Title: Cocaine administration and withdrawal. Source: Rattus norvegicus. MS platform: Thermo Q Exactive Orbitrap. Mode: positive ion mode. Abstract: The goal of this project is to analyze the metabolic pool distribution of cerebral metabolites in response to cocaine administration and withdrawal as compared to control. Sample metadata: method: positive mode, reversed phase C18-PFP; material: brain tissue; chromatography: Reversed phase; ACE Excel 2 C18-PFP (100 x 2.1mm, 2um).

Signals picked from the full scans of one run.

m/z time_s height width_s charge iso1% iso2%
597.9 324 3.0e4 2 - - -
274.3 324 2.9e4 5 - - -
558.0 324 2.9e4 10 - - -
234.1 324 2.8e4 3 - - -
615.4 324 2.6e4 6 - - -
772.3 324 2.4e4 3 - - -
328.4 324 2.4e4 4 - - -
270.2 324 2.4e4 3 - - -
494.3 324 7.6e4 4 1 42 -
316.2 324 6.7e4 4 - - -
668.0 324 5.1e4 7 - - -
663.4 324 4.2e4 9 - - -
684.4 324 4.0e4 5 - - -
722.5 324 3.8e4 3 - - -
664.4 324 3.3e4 3 - - -
323.4 324 3.2e4 5 - - -
645.6 324 3.2e4 4 - - -
470.2 324 2.8e4 6 - - -
287.2 324 2.6e4 3 - - -
677.5 324 2.6e4 5 - - -
268.2 324 2.6e4 7 - - -
568.4 324 2.5e4 6 - - -
614.8 324 2.5e4 11 - - -
474.1 324 2.4e4 2 - - -
666.4 324 2.2e4 13 - - -
261.2 324 2.2e4 4 - - -
719.5 325 7.9e4 2 1 56 -
679.7 325 5.8e4 4 - - -
283.0 325 5.1e4 11 - - -
662.3 325 4.5e4 26 - - -
690.6 325 3.6e4 3 - - -
728.4 325 2.7e4 3 - - -
96.0 325 8.5e4 3 - - -
104.3 325 5.0e4 24 - - -
680.4 325 4.6e4 4 - - -
586.3 325 4.2e4 3 - - -
88.2 325 3.3e4 24 - - -
674.5 325 2.6e4 6 - - -
467.4 325 2.5e4 3 - - -
854.4 325 2.4e4 6 - - -
